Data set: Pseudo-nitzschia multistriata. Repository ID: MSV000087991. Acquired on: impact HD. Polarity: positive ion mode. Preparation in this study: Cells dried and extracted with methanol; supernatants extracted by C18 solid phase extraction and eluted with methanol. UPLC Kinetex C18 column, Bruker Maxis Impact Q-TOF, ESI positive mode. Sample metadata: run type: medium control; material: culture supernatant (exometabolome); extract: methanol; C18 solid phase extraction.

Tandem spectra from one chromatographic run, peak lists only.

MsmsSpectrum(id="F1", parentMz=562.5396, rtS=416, peakList={
    88.068: 126,
    89.016: 393,
    123.004: 118,
    133.050: 782,
    142.903: 176,
    151.064: 107,
    183.035: 99,
    195.097: 999,
    255.209: 95,
    262.230: 101,
    271.097: 110,
    282.262: 149,
    283.097: 137,
    357.143: 105,
    559.434: 137,
    559.507: 350,
    560.390: 98,
    560.513: 172
})

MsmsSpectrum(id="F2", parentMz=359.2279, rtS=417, peakList={
    109.059: 44,
    135.081: 35,
    151.079: 39,
    159.086: 38,
    196.070: 38,
    197.054: 31,
    317.156: 39,
    357.195: 33,
    357.252: 66,
    359.228: 999
})

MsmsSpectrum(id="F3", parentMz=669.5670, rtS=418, peakList={
    123.003: 17,
    133.052: 12,
    137.021: 24,
    181.058: 14,
    237.084: 15,
    255.101: 14,
    263.104: 11,
    283.247: 11,
    284.158: 13,
    309.148: 12,
    309.262: 26,
    323.129: 12,
    325.114: 9,
    365.143: 10,
    367.161: 10,
    395.234: 13,
    667.552: 71,
    669.567: 999
})

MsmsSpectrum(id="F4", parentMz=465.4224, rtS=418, peakList={
    121.026: 88,
    124.049: 61,
    155.034: 61,
    163.043: 75,
    173.049: 61,
    209.055: 123,
    225.046: 74,
    265.086: 61,
    293.125: 118,
    295.134: 77,
    307.141: 120,
    347.180: 63,
    379.172: 72,
    407.192: 62,
    463.216: 154,
    463.288: 182,
    463.342: 77,
    465.421: 999
})

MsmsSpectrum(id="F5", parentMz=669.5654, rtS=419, peakList={
    123.007: 13,
    133.049: 10,
    177.081: 9,
    195.071: 10,
    197.053: 20,
    209.056: 10,
    235.113: 9,
    237.087: 10,
    279.102: 12,
    283.247: 18,
    295.132: 13,
    311.280: 30,
    312.283: 29,
    313.286: 9,
    395.235: 23,
    531.371: 10,
    667.550: 71,
    669.566: 999
})

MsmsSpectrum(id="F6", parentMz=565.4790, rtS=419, peakList={
    123.005: 24,
    123.047: 7,
    142.904: 32,
    181.054: 12,
    193.058: 9,
    211.070: 10,
    282.261: 18,
    289.136: 8,
    309.306: 7,
    310.293: 20,
    327.320: 10,
    331.248: 7,
    447.229: 7,
    562.395: 7,
    563.331: 7,
    563.381: 8,
    563.420: 10,
    565.478: 999
})

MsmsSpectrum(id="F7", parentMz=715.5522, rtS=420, peakList={
    123.002: 22,
    183.033: 12,
    197.055: 19,
    207.075: 11,
    209.054: 11,
    211.067: 15,
    235.108: 12,
    329.141: 11,
    343.157: 11,
    463.262: 41,
    464.260: 10,
    603.421: 10,
    627.499: 102,
    628.498: 85,
    711.578: 49,
    712.578: 314,
    713.583: 139,
    715.551: 999
})

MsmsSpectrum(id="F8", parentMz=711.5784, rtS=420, peakList={
    123.003: 21,
    211.068: 12,
    255.103: 11,
    283.242: 16,
    284.251: 12,
    295.135: 19,
    551.325: 30,
    607.390: 22,
    627.495: 126,
    628.499: 52,
    663.449: 18,
    664.460: 13,
    687.471: 14,
    688.463: 11,
    709.457: 18,
    709.499: 14,
    709.638: 13,
    711.578: 999
})

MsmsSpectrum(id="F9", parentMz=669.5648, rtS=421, peakList={
    123.005: 15,
    181.055: 13,
    209.053: 13,
    237.085: 9,
    271.097: 10,
    283.248: 29,
    309.262: 19,
    312.281: 18,
    321.157: 11,
    329.144: 10,
    353.147: 9,
    367.200: 14,
    395.230: 10,
    666.591: 9,
    667.351: 11,
    667.402: 10,
    667.548: 74,
    669.565: 999
})

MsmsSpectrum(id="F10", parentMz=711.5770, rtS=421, peakList={
    123.004: 22,
    179.078: 21,
    197.050: 16,
    209.052: 26,
    221.092: 14,
    237.087: 20,
    284.253: 14,
    495.263: 24,
    496.261: 21,
    607.398: 27,
    608.397: 27,
    627.493: 37,
    629.497: 12,
    663.454: 12,
    664.454: 16,
    709.481: 20,
    709.638: 18,
    711.578: 999
})

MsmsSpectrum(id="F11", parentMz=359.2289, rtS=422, peakList={
    87.979: 84,
    123.005: 63,
    124.055: 34,
    165.058: 39,
    197.050: 40,
    357.251: 58,
    359.230: 999
})

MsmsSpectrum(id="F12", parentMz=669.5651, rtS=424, peakList={
    123.005: 35,
    124.009: 22,
    137.022: 44,
    165.058: 31,
    237.089: 34,
    249.087: 26,
    253.079: 22,
    283.243: 29,
    309.266: 32,
    310.269: 25,
    329.142: 25,
    367.158: 22,
    419.233: 84,
    420.237: 38,
    560.398: 22,
    667.383: 23,
    667.548: 432,
    669.566: 999
})

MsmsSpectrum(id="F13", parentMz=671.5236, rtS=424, peakList={
    123.003: 15,
    209.056: 5,
    341.148: 7,
    419.233: 62,
    420.235: 10,
    559.397: 13,
    668.551: 37,
    669.417: 7,
    669.564: 112,
    671.524: 999
})

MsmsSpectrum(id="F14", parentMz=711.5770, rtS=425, peakList={
    197.053: 21,
    209.055: 16,
    235.107: 11,
    237.087: 20,
    255.100: 11,
    307.136: 11,
    351.175: 10,
    367.155: 10,
    369.177: 11,
    495.257: 29,
    496.250: 13,
    551.337: 11,
    552.323: 12,
    607.387: 21,
    687.477: 11,
    709.473: 16,
    709.649: 13,
    711.579: 999
})

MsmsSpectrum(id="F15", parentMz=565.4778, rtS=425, peakList={
    123.004: 26,
    124.009: 32,
    142.904: 87,
    209.051: 26,
    217.073: 28,
    221.092: 31,
    251.110: 29,
    263.107: 26,
    265.084: 29,
    267.098: 35,
    283.263: 23,
    295.140: 51,
    310.294: 48,
    323.133: 40,
    377.217: 23,
    562.396: 33,
    563.359: 51,
    565.478: 999
})

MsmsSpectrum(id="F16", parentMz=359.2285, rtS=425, peakList={
    87.973: 27,
    123.043: 37,
    197.053: 27,
    277.084: 40,
    303.107: 34,
    357.243: 35,
    359.229: 999
})

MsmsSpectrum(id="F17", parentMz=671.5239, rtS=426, peakList={
    137.024: 10,
    209.052: 8,
    211.069: 6,
    224.076: 5,
    237.086: 5,
    251.106: 7,
    295.132: 5,
    311.133: 6,
    341.144: 7,
    369.180: 7,
    419.232: 54,
    420.237: 15,
    667.551: 12,
    668.554: 200,
    669.560: 95,
    671.524: 999
})

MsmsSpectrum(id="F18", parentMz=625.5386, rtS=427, peakList={
    137.024: 6,
    197.053: 7,
    311.130: 8,
    325.151: 11,
    329.147: 12,
    331.941: 9,
    351.946: 6,
    393.963: 7,
    457.980: 6,
    477.983: 15,
    540.002: 23,
    541.006: 7,
    558.017: 8,
    622.029: 156,
    623.032: 85,
    623.522: 43,
    624.038: 21,
    625.538: 999
})

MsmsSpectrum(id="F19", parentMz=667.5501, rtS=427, peakList={
    121.025: 8,
    123.005: 11,
    209.052: 18,
    237.089: 15,
    267.100: 9,
    283.241: 18,
    309.261: 16,
    419.228: 21,
    439.198: 11,
    440.197: 16,
    495.265: 24,
    496.268: 60,
    497.265: 9,
    552.329: 31,
    608.394: 16,
    609.396: 9,
    665.456: 9,
    667.549: 999
})

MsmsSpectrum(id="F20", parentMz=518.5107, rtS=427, peakList={
    88.066: 86,
    89.015: 371,
    123.003: 54,
    137.023: 62,
    139.075: 58,
    151.064: 999,
    152.066: 78,
    173.049: 58,
    179.038: 51,
    197.053: 72,
    210.053: 56,
    213.087: 47,
    237.086: 110,
    307.099: 62,
    323.127: 56,
    341.145: 49,
    355.274: 47,
    516.408: 58
})

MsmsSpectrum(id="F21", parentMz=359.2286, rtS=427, peakList={
    121.068: 26,
    180.083: 28,
    183.036: 27,
    199.005: 26,
    357.148: 52,
    357.246: 41,
    359.228: 999
})

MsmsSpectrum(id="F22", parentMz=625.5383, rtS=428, peakList={
    455.981: 7,
    477.983: 13,
    540.004: 26,
    541.009: 6,
    622.030: 149,
    623.031: 70,
    623.524: 30,
    624.030: 14,
    625.538: 999
})

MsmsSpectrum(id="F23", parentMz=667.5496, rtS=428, peakList={
    123.006: 7,
    279.105: 6,
    283.247: 14,
    285.250: 10,
    291.104: 6,
    295.135: 7,
    309.264: 7,
    323.130: 7,
    337.151: 5,
    383.137: 6,
    440.198: 13,
    495.259: 14,
    496.264: 24,
    497.276: 10,
    552.337: 14,
    583.466: 10,
    665.454: 10,
    667.550: 999
})

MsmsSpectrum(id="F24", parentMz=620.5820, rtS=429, peakList={
    89.016: 141,
    133.050: 481,
    151.065: 77,
    177.084: 160,
    239.126: 905,
    240.130: 157,
    331.939: 108,
    351.951: 130,
    393.964: 237,
    413.969: 145,
    415.964: 147,
    455.980: 156,
    475.986: 245,
    477.987: 350,
    478.986: 79,
    540.003: 999,
    541.003: 83,
    558.015: 489
})

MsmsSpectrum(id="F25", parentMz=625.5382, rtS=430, peakList={
    323.132: 6,
    393.959: 11,
    395.950: 5,
    413.969: 7,
    415.966: 7,
    475.989: 6,
    477.983: 8,
    540.003: 25,
    541.002: 11,
    558.015: 7,
    622.029: 129,
    623.032: 57,
    623.523: 29,
    624.034: 17,
    625.537: 999
})

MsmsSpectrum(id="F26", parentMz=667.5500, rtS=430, peakList={
    197.051: 10,
    283.243: 10,
    284.251: 13,
    309.149: 8,
    329.150: 6,
    439.193: 6,
    440.202: 12,
    495.258: 13,
    496.266: 33,
    497.265: 7,
    552.331: 17,
    553.338: 7,
    583.462: 11,
    608.402: 8,
    664.467: 6,
    665.367: 6,
    665.441: 7,
    667.550: 999
})

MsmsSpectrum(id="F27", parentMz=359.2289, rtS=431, peakList={
    95.007: 23,
    121.026: 25,
    123.005: 43,
    197.052: 22,
    209.056: 25,
    357.242: 29,
    359.227: 999
})

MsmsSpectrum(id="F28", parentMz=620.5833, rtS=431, peakList={
    89.016: 266,
    133.050: 728,
    151.063: 119,
    177.083: 276,
    239.126: 896,
    240.129: 121,
    331.939: 127,
    351.949: 92,
    393.960: 169,
    415.960: 146,
    455.983: 246,
    475.988: 211,
    477.986: 402,
    540.003: 999,
    541.010: 115,
    558.014: 192,
    617.511: 177,
    618.508: 149
})

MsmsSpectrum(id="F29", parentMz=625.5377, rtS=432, peakList={
    123.005: 14,
    177.059: 15,
    181.055: 7,
    197.052: 7,
    311.136: 7,
    375.203: 47,
    393.960: 9,
    413.970: 7,
    475.989: 10,
    477.991: 10,
    540.003: 30,
    541.003: 11,
    558.020: 8,
    622.028: 154,
    623.034: 78,
    623.521: 84,
    624.034: 16,
    625.537: 999
})

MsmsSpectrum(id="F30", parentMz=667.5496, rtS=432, peakList={
    123.003: 9,
    177.064: 6,
    209.052: 5,
    283.247: 13,
    284.245: 5,
    295.124: 6,
    309.261: 7,
    323.131: 10,
    440.198: 7,
    495.265: 6,
    496.264: 33,
    497.267: 7,
    552.329: 20,
    608.393: 8,
    665.429: 6,
    667.550: 999
})

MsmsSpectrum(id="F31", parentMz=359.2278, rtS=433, peakList={
    105.030: 33,
    109.063: 29,
    123.063: 31,
    137.022: 32,
    139.038: 33,
    209.053: 34,
    275.101: 26,
    357.136: 34,
    357.247: 25,
    359.230: 999
})

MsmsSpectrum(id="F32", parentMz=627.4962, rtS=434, peakList={
    237.086: 14,
    375.202: 55,
    376.208: 16,
    515.365: 16,
    624.526: 82,
    625.537: 663,
    627.496: 999
})

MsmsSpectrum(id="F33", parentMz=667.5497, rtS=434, peakList={
    123.004: 28,
    179.039: 20,
    181.053: 17,
    209.055: 21,
    237.090: 18,
    283.246: 41,
    309.263: 34,
    311.127: 21,
    323.133: 21,
    369.180: 17,
    440.200: 27,
    495.254: 30,
    496.264: 102,
    497.276: 21,
    552.330: 41,
    608.396: 17,
    665.436: 29,
    667.549: 999
})

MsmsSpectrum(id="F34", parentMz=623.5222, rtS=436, peakList={
    89.016: 6,
    235.105: 6,
    239.126: 11,
    289.926: 8,
    323.135: 5,
    331.939: 9,
    393.961: 11,
    413.966: 16,
    415.966: 11,
    455.981: 9,
    475.989: 11,
    477.983: 20,
    540.004: 61,
    541.008: 10,
    558.015: 17,
    559.013: 6,
    621.416: 6,
    623.523: 999
})

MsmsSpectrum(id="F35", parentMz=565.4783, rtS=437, peakList={
    123.005: 78,
    181.055: 81,
    191.043: 57,
    209.051: 46,
    223.073: 43,
    237.088: 69,
    249.128: 42,
    251.111: 40,
    265.156: 42,
    282.263: 70,
    293.156: 42,
    295.134: 45,
    310.297: 87,
    337.113: 46,
    353.181: 45,
    393.211: 42,
    563.379: 105,
    565.482: 999
})

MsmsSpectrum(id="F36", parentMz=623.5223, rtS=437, peakList={
    415.964: 6,
    475.987: 7,
    477.982: 12,
    540.004: 31,
    541.009: 5,
    558.017: 12,
    623.522: 999
})

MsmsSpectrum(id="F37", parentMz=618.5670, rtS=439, peakList={
    123.005: 28,
    195.098: 26,
    209.056: 22,
    255.211: 78,
    283.245: 999,
    284.248: 176,
    393.958: 32,
    475.993: 29,
    477.984: 36,
    540.001: 133,
    558.015: 45
})

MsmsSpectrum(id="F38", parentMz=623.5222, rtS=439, peakList={
    393.958: 8,
    475.990: 7,
    477.983: 7,
    540.003: 28,
    558.012: 11,
    623.522: 999
})

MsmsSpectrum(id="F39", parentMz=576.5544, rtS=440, peakList={
    89.015: 162,
    107.029: 88,
    133.050: 539,
    151.065: 82,
    177.085: 127,
    178.091: 35,
    195.096: 999,
    196.101: 69,
    197.050: 44,
    197.100: 30,
    209.054: 33,
    211.068: 30,
    237.123: 36,
    265.088: 28,
    329.140: 48,
    573.310: 35,
    573.424: 32,
    574.285: 28
})

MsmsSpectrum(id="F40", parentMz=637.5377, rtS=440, peakList={
    193.057: 16,
    209.054: 18,
    211.069: 16,
    235.106: 17,
    237.091: 16,
    267.099: 18,
    279.098: 15,
    283.251: 16,
    291.178: 14,
    309.157: 13,
    351.169: 13,
    381.175: 15,
    634.343: 26,
    635.302: 14,
    635.366: 19,
    635.457: 14,
    635.531: 44,
    637.539: 999
})

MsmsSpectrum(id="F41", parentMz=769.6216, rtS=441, peakList={
    102.087: 9,
    108.041: 30,
    123.003: 10,
    133.052: 7,
    209.054: 8,
    271.101: 9,
    279.138: 7,
    283.247: 20,
    284.250: 27,
    381.173: 7,
    685.436: 18,
    686.447: 10,
    766.428: 13,
    766.633: 16,
    767.581: 62,
    767.657: 10,
    768.081: 44,
    769.620: 999
})

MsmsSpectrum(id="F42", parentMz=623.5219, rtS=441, peakList={
    393.961: 7,
    413.972: 6,
    415.963: 6,
    455.980: 6,
    475.993: 11,
    477.985: 12,
    540.002: 35,
    558.015: 10,
    621.418: 5,
    623.522: 999
})

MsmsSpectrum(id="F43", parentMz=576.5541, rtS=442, peakList={
    89.015: 287,
    107.029: 42,
    123.004: 46,
    123.044: 22,
    133.050: 498,
    137.023: 52,
    151.064: 90,
    177.081: 75,
    195.096: 999,
    196.100: 39,
    197.049: 24,
    209.053: 36,
    211.062: 22,
    249.085: 24,
    251.103: 29,
    255.101: 30,
    323.129: 22,
    573.302: 23
})

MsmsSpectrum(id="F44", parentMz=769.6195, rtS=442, peakList={
    108.041: 13,
    121.028: 6,
    193.056: 8,
    197.049: 12,
    221.092: 8,
    271.097: 6,
    283.244: 17,
    284.251: 20,
    285.250: 13,
    369.179: 6,
    379.160: 7,
    685.433: 19,
    766.429: 10,
    766.641: 10,
    767.437: 7,
    767.579: 59,
    768.081: 44,
    769.620: 999
})

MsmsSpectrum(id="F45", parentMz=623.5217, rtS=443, peakList={
    197.051: 6,
    209.054: 5,
    251.106: 5,
    295.133: 5,
    331.941: 11,
    351.948: 8,
    393.959: 15,
    413.969: 6,
    415.968: 10,
    455.981: 8,
    475.988: 14,
    477.984: 20,
    540.002: 60,
    541.006: 7,
    558.013: 25,
    621.405: 10,
    621.502: 5,
    623.522: 999
})

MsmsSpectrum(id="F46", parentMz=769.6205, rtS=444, peakList={
    85.056: 7,
    108.042: 15,
    209.055: 10,
    267.067: 7,
    283.246: 21,
    284.248: 17,
    285.250: 11,
    293.117: 7,
    329.139: 10,
    363.154: 9,
    685.434: 28,
    686.448: 18,
    766.431: 18,
    766.615: 11,
    767.430: 10,
    767.581: 57,
    768.084: 54,
    769.622: 999
})

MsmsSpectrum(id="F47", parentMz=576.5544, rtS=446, peakList={
    89.015: 312,
    90.020: 45,
    123.002: 46,
    133.051: 657,
    137.021: 47,
    151.062: 130,
    177.083: 138,
    181.055: 69,
    193.055: 70,
    195.096: 999,
    196.097: 78,
    197.055: 55,
    207.075: 55,
    209.055: 56,
    235.108: 67,
    237.090: 45,
    283.245: 73,
    329.143: 79
})

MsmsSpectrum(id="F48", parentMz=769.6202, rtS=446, peakList={
    108.041: 16,
    179.075: 13,
    181.058: 13,
    195.075: 13,
    211.074: 13,
    251.109: 19,
    253.090: 19,
    283.243: 25,
    284.248: 16,
    295.136: 23,
    397.175: 12,
    423.196: 13,
    685.437: 47,
    686.443: 29,
    766.622: 26,
    767.578: 84,
    768.082: 92,
    769.619: 999
})

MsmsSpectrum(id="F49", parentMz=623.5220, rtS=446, peakList={
    211.068: 71,
    251.103: 57,
    255.102: 60,
    351.951: 62,
    373.952: 90,
    393.962: 107,
    413.968: 78,
    415.964: 67,
    455.982: 222,
    475.987: 219,
    477.980: 248,
    540.003: 751,
    541.016: 71,
    558.012: 249,
    621.369: 58,
    621.422: 82,
    621.505: 126,
    623.521: 999
})

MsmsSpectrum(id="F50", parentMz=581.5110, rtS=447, peakList={
    197.051: 14,
    223.073: 13,
    579.495: 569,
    581.510: 999
})

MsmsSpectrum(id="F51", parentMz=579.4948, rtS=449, peakList={
    89.016: 6,
    133.050: 9,
    195.095: 10,
    237.086: 7,
    411.295: 5,
    577.386: 7,
    579.494: 999
})

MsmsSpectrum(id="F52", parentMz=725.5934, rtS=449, peakList={
    283.244: 8,
    284.247: 11,
    495.261: 30,
    496.264: 12,
    551.323: 37,
    552.328: 19,
    607.390: 32,
    608.394: 27,
    663.452: 18,
    685.437: 366,
    686.439: 155,
    687.447: 32,
    725.594: 999
})

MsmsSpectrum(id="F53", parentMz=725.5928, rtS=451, peakList={
    283.244: 8,
    284.250: 11,
    495.263: 39,
    496.266: 15,
    551.326: 31,
    552.331: 21,
    607.392: 26,
    608.393: 17,
    663.454: 15,
    664.458: 11,
    685.438: 344,
    686.440: 158,
    687.441: 18,
    725.593: 999
})

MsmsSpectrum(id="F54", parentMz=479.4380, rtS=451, peakList={
    123.003: 29,
    177.060: 21,
    181.055: 25,
    195.040: 18,
    195.073: 29,
    223.072: 17,
    235.106: 19,
    237.088: 72,
    251.066: 19,
    251.104: 29,
    267.104: 20,
    293.122: 17,
    393.178: 22,
    421.213: 23,
    423.191: 23,
    477.241: 18,
    477.275: 40,
    479.437: 999
})

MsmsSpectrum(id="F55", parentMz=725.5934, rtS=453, peakList={
    283.244: 10,
    284.250: 11,
    495.261: 42,
    496.268: 17,
    551.324: 41,
    552.329: 21,
    553.334: 13,
    607.393: 30,
    608.389: 19,
    663.454: 19,
    664.458: 17,
    685.437: 412,
    686.441: 161,
    687.445: 35,
    725.594: 999
})

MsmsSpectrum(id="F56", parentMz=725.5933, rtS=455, peakList={
    283.244: 15,
    495.262: 69,
    496.263: 28,
    551.327: 58,
    552.329: 45,
    607.395: 47,
    608.393: 23,
    663.459: 31,
    664.464: 17,
    685.437: 659,
    686.443: 279,
    687.443: 47,
    725.593: 999
})

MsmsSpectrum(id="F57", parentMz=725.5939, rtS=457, peakList={
    439.194: 29,
    495.259: 127,
    496.264: 41,
    551.324: 70,
    552.331: 58,
    607.391: 67,
    608.399: 33,
    663.455: 38,
    685.437: 999,
    686.441: 392,
    687.440: 85,
    725.594: 377
})

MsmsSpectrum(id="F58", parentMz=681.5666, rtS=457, peakList={
    123.004: 8,
    133.047: 7,
    193.059: 5,
    209.051: 5,
    267.102: 6,
    323.129: 6,
    495.263: 19,
    551.328: 30,
    552.330: 8,
    607.391: 15,
    608.398: 6,
    663.452: 8,
    681.564: 999
})

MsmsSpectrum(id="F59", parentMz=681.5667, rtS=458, peakList={
    284.251: 6,
    495.258: 16,
    496.270: 5,
    551.327: 10,
    552.329: 7,
    607.394: 14,
    681.566: 999
})

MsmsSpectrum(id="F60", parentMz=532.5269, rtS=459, peakList={
    89.015: 226,
    121.062: 61,
    123.006: 59,
    123.047: 74,
    124.006: 82,
    133.050: 133,
    137.023: 120,
    151.065: 999,
    181.057: 91,
    195.070: 74,
    197.050: 176,
    223.070: 81,
    251.101: 95,
    255.098: 115,
    267.103: 66,
    295.134: 59,
    363.160: 159,
    419.226: 71
})

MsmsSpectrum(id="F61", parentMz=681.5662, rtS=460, peakList={
    283.247: 8,
    284.252: 6,
    495.259: 8,
    551.325: 8,
    607.391: 9,
    681.566: 999
})

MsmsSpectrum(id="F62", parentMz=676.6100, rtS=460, peakList={
    133.048: 23,
    283.246: 999,
    284.249: 221,
    495.263: 26,
    551.329: 31,
    607.394: 29
})

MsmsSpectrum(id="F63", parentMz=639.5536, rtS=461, peakList={
    123.003: 31,
    181.055: 11,
    195.071: 12,
    197.051: 13,
    209.053: 16,
    237.083: 12,
    239.069: 10,
    249.090: 11,
    283.242: 22,
    284.242: 11,
    323.130: 11,
    339.126: 10,
    351.166: 13,
    353.106: 13,
    369.172: 10,
    637.389: 17,
    637.539: 139,
    639.554: 999
})

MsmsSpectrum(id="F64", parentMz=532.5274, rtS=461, peakList={
    89.015: 605,
    122.056: 122,
    123.004: 154,
    133.049: 154,
    137.020: 162,
    151.063: 999,
    152.067: 257,
    181.056: 207,
    183.033: 110,
    193.055: 175,
    197.053: 252,
    209.055: 104,
    251.105: 117,
    255.105: 117,
    307.093: 130,
    355.265: 101,
    363.162: 287,
    529.281: 161
})

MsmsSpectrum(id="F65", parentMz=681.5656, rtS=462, peakList={
    283.248: 8,
    284.250: 9,
    495.261: 15,
    551.323: 11,
    607.391: 6,
    681.566: 999
})

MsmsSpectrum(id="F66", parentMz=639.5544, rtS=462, peakList={
    123.006: 11,
    133.049: 10,
    197.051: 12,
    209.053: 11,
    211.071: 8,
    223.071: 7,
    237.087: 12,
    267.101: 9,
    283.245: 21,
    295.130: 8,
    307.136: 8,
    323.135: 7,
    329.143: 8,
    351.164: 9,
    377.180: 9,
    637.403: 8,
    637.538: 150,
    639.554: 999
})

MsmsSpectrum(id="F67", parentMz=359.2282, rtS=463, peakList={
    119.047: 51,
    188.771: 43,
    357.126: 32,
    357.179: 31,
    359.228: 999
})

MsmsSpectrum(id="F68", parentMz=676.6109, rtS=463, peakList={
    133.051: 22,
    193.059: 20,
    197.053: 26,
    283.245: 999,
    284.249: 226,
    323.135: 20,
    495.260: 39,
    551.325: 43,
    607.391: 37
})

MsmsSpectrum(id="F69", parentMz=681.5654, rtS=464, peakList={
    284.246: 6,
    495.264: 14,
    496.272: 6,
    551.327: 16,
    552.325: 8,
    607.391: 10,
    608.391: 6,
    663.459: 7,
    681.565: 999
})

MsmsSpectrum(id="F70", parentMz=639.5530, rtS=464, peakList={
    123.005: 9,
    137.022: 10,
    177.059: 9,
    181.053: 11,
    209.056: 10,
    217.077: 6,
    240.127: 6,
    281.119: 6,
    283.244: 15,
    284.243: 9,
    309.152: 10,
    323.131: 8,
    341.143: 8,
    345.140: 6,
    637.333: 6,
    637.469: 10,
    637.540: 157,
    639.552: 999
})

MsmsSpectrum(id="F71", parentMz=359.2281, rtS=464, peakList={
    123.042: 46,
    127.039: 33,
    191.037: 29,
    279.092: 27,
    357.138: 50,
    357.175: 38,
    359.228: 999
})

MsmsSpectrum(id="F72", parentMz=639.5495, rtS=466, peakList={
    123.003: 13,
    177.060: 8,
    195.072: 12,
    197.053: 8,
    239.134: 7,
    255.098: 7,
    283.246: 13,
    295.135: 7,
    309.114: 7,
    311.132: 8,
    323.132: 13,
    341.142: 7,
    359.213: 7,
    636.417: 10,
    637.337: 12,
    637.394: 18,
    637.539: 270,
    639.549: 999
})

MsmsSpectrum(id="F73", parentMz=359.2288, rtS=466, peakList={
    87.981: 29,
    109.064: 34,
    179.040: 36,
    191.079: 29,
    209.051: 30,
    303.108: 26,
    357.216: 28,
    357.252: 76,
    359.228: 999
})

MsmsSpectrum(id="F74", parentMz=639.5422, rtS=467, peakList={
    637.538: 832,
    639.541: 999
})
